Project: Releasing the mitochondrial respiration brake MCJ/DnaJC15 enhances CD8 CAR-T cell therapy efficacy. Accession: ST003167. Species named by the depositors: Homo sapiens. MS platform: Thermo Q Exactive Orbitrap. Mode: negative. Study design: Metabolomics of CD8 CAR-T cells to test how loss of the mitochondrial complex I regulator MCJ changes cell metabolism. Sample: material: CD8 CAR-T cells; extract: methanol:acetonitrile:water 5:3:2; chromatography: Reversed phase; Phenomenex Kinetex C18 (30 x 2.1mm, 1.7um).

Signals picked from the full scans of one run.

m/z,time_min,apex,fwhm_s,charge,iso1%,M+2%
253.144,0.53,1.4e4,2,-,-,-
209.154,0.53,1.4e4,3,-,-,-
241.144,0.53,1.2e4,2,-,-,-
299.044,0.53,1.1e4,3,-,-,-
213.149,0.53,8.0e3,3,-,-,-
155.107,0.53,5.5e3,3,-,-,-
239.077,0.54,1.2e5,2,-,-,-
160.934,0.54,2.5e4,11,-,-,-
151.039,0.54,2.3e4,2,-,-,-
285.083,0.54,1.1e4,2,-,-,-
299.099,0.54,8.9e3,2,-,-,-
241.074,0.54,8.3e3,2,-,-,-
240.076,0.54,8.0e3,3,-,-,-
187.133,0.54,7.3e3,3,-,-,-
280.983,0.54,7.3e3,2,-,-,-
221.067,0.54,6.9e3,3,-,-,-
275.054,0.54,6.3e3,2,-,-,-
130.086,0.55,1.7e5,4,-,-,-
150.001,0.55,1.1e5,2,-,-,-
152.034,0.55,1.0e5,2,-,-,-
338.839,0.55,3.7e4,5,-,-,-
165.055,0.55,1.9e4,3,-,-,-
221.154,0.55,9.9e3,2,-,-,-
115.914,0.55,7.5e3,5,-,-,-
89.023,0.56,1.6e6,4,-,-,-
157.122,0.56,1.8e5,2,1,8,-
336.843,0.56,3.3e4,4,-,-,-
166.050,0.56,2.7e4,3,-,-,-
239.128,0.56,2.3e4,3,-,-,-
340.836,0.56,2.0e4,4,-,-,-
195.138,0.56,1.8e4,3,-,-,-
266.905,0.56,1.3e4,3,-,-,-
227.165,0.56,1.3e4,3,-,-,-
253.093,0.56,9.6e3,3,-,-,-
161.099,0.56,8.5e3,3,-,-,-
268.902,0.56,8.0e3,3,-,-,-
211.127,0.56,8.0e3,3,-,-,-
188.949,0.56,6.1e3,5,-,-,-
169.122,0.56,5.4e3,3,-,-,-
179.070,0.57,1.9e4,3,-,-,-
202.965,0.57,7.5e3,7,-,-,-
237.098,0.57,7.2e3,3,-,-,-
241.181,0.57,5.8e3,2,-,-,-
223.028,0.57,1.1e5,2,-,-,-
75.007,0.57,1.0e5,5,-,-,-
239.059,0.57,9.7e4,2,-,-,-
223.133,0.57,5.4e4,2,-,-,-
180.066,0.57,3.2e4,3,-,-,-
224.027,0.57,1.4e4,2,-,-,-
177.091,0.57,1.0e4,2,-,-,-
193.086,0.57,9.9e3,2,-,-,-
207.138,0.57,6.3e3,5,-,-,-
313.238,0.57,5.8e3,2,-,-,-
265.148,0.58,3.8e5,2,-,-,-
297.153,0.58,3.3e5,2,-,-,-
171.138,0.58,7.8e4,2,1,12,-
127.000,0.58,6.9e4,3,-,-,-
117.918,0.58,5.3e4,4,-,-,-
191.107,0.58,4.9e4,2,-,-,-
211.133,0.58,3.5e4,2,-,-,-
101.932,0.58,2.8e4,28,-,-,-
115.915,0.58,1.5e4,4,-,-,-
130.943,0.59,4.6e5,28,1,1,3
311.169,0.59,4.1e5,2,-,-,-
103.039,0.59,1.7e5,15,1,5,-
200.858,0.59,9.4e4,10,-,-,-
131.943,0.59,5.2e4,28,-,-,-
269.212,0.59,2.5e4,2,1,17,-
309.174,0.59,2.2e4,3,-,-,-
128.948,0.59,2.1e4,26,-,-,-
201.858,0.59,1.9e4,12,-,-,-
185.154,0.59,1.3e4,3,-,-,-
225.149,0.59,8.8e3,2,-,-,-
167.833,0.59,5.3e3,6,-,-,-
71.012,0.60,4.6e4,6,-,-,-
132.867,0.60,4.6e4,6,-,-,-
144.922,0.60,4.2e4,14,-,-,-
163.839,0.60,2.2e4,19,-,-,-
132.922,0.60,2.2e4,29,-,-,-
165.836,0.60,1.9e4,19,-,-,-
142.943,0.60,1.4e4,12,-,-,-
113.023,0.60,1.2e4,9,-,-,-
230.869,0.60,1.0e4,10,-,-,-
198.864,0.60,9.8e3,10,-,-,-
174.933,0.60,9.5e3,12,-,-,-
291.786,0.60,9.0e3,3,-,-,-
263.772,0.60,8.4e3,3,-,-,-
293.783,0.60,8.1e3,2,-,-,-
325.184,0.61,3.2e5,2,1,17,-
99.924,0.61,5.5e4,5,-,-,-
233.154,0.61,4.4e4,2,-,-,-
293.179,0.61,1.9e4,2,-,-,-
199.170,0.61,1.6e4,2,-,-,-
99.007,0.61,7.1e3,3,-,-,-
250.145,0.61,6.7e3,2,-,-,-
115.925,0.61,5.4e3,28,-,-,-
339.200,0.62,1.7e5,2,-,-,-
297.243,0.62,2.1e4,3,1,25,-
165.040,0.63,4.1e4,2,-,-,-
149.008,0.63,1.3e4,2,-,-,-
117.924,0.63,1.9e4,11,-,-,-
115.915,0.63,1.5e4,3,-,-,-
365.164,0.63,1.0e4,5,1,25,-
188.902,0.63,7.5e3,21,-,-,-
227.201,0.64,4.1e4,2,-,-,-
131.089,0.65,6.8e4,4,-,-,-
253.217,0.65,3.9e4,2,-,-,-
299.259,0.65,1.4e4,2,-,-,-
98.938,0.65,1.3e4,28,-,-,-
89.026,0.65,1.2e4,8,-,-,-
115.919,0.66,1.9e6,29,1,0,3
116.919,0.66,2.3e5,21,-,-,-
116.933,0.66,1.2e5,15,-,-,-
113.925,0.66,1.0e5,19,-,-,-
99.924,0.66,5.8e4,3,-,-,-
305.197,0.66,4.4e4,4,1,12,-
279.233,0.66,4.2e4,2,-,-,-
365.218,0.66,1.4e4,5,-,-,-
257.939,0.66,7.4e3,24,-,-,-
351.203,0.66,6.8e3,4,-,-,-
723.478,0.66,5.8e3,10,-,-,-
75.007,0.67,1.0e5,10,-,-,-
87.007,0.67,7.9e4,10,-,-,-
127.014,0.67,5.3e4,15,-,-,-
113.023,0.67,4.1e4,4,-,-,-
241.217,0.67,1.8e4,2,-,-,-
163.060,0.67,5.7e3,6,-,-,-
89.023,0.68,1.9e6,4,-,-,-
130.086,0.68,1.1e6,8,1,7,-
88.039,0.68,8.7e4,10,-,-,-
99.007,0.68,8.6e3,3,-,-,-
267.233,0.68,5.6e3,2,-,-,-
164.071,0.69,9.3e4,13,1,10,-
147.044,0.69,7.1e3,13,-,-,-
255.233,0.69,2.3e6,2,1,17,-
100.932,0.69,2.6e5,28,-,-,-
135.894,0.69,9.8e4,4,-,-,-
223.028,0.69,3.0e4,2,-,-,-
239.059,0.69,2.6e4,2,-,-,-
375.293,0.69,1.4e4,15,-,-,-
519.390,0.69,1.0e4,9,1,41,-
138.889,0.69,9.5e3,5,-,-,-
171.830,0.69,6.0e3,10,-,-,-
134.899,0.69,5.6e3,3,-,-,-
134.888,0.69,5.3e3,3,-,-,-
281.248,0.70,2.7e5,2,1,19,-
71.012,0.70,8.7e4,5,-,-,-
114.055,0.70,7.0e4,5,1,6,-
99.924,0.70,5.0e4,3,-,-,-
113.023,0.70,4.8e4,2,-,-,-
164.839,0.70,1.3e4,17,-,-,-
268.801,0.70,5.7e3,17,-,-,-
87.007,0.71,7.1e4,3,-,-,-
269.249,0.73,2.1e4,3,-,-,-
148.042,0.73,1.1e4,6,-,-,-
147.029,0.73,1.1e4,14,-,-,-
225.061,0.73,6.4e3,10,-,-,-
117.918,0.74,5.2e4,5,-,-,-
389.309,0.74,4.3e4,18,1,28,-
113.047,0.74,6.1e3,14,-,-,-
101.023,0.75,3.7e5,6,-,-,-
295.264,0.75,2.1e4,3,-,-,-
329.288,0.75,1.0e4,15,-,-,-
407.265,0.75,7.7e3,11,-,-,-
89.023,0.75,1.6e6,11,-,-,-
113.023,0.76,7.3e4,6,-,-,-
87.007,0.76,6.6e4,5,-,-,-
85.028,0.76,3.2e4,21,-,-,-
162.841,0.76,1.5e4,17,-,-,-
99.007,0.76,1.0e4,6,-,-,-
151.060,0.76,8.5e3,11,-,-,-
509.361,0.76,6.3e3,14,1,36,-
283.264,0.77,1.5e6,2,1,19,-
135.893,0.77,8.8e4,9,-,-,-
127.014,0.77,4.1e4,5,-,-,-
365.267,0.77,1.6e4,2,-,-,-
166.834,0.77,6.7e3,12,-,-,-
150.888,0.77,5.9e3,2,-,-,-
134.888,0.77,5.4e3,3,-,-,-
116.933,0.78,1.2e5,3,-,-,-
115.915,0.78,1.5e4,15,-,-,-
117.924,0.78,1.5e4,7,-,-,-
89.021,0.78,8.8e3,10,-,-,-
467.286,0.78,8.4e3,11,-,-,-
102.931,0.78,7.1e3,28,-,-,-
534.409,0.78,7.0e3,11,-,-,-
73.028,0.80,8.3e4,10,-,-,-
156.990,0.80,7.5e3,8,-,-,-
100.925,0.80,7.2e3,28,-,-,-
71.012,0.80,1.0e5,10,-,-,-
115.916,0.81,1.4e4,17,-,-,-
99.007,0.81,1.0e4,2,-,-,-
73.028,0.82,8.5e4,3,-,-,-
130.086,0.83,2.7e5,3,-,-,-
99.924,0.83,5.8e4,7,-,-,-
156.990,0.83,6.9e3,3,-,-,-
101.023,0.84,4.9e5,11,-,-,-
123.901,0.84,1.5e5,28,-,-,-
116.933,0.84,1.3e5,4,-,-,-
117.918,0.84,5.4e4,8,-,-,-
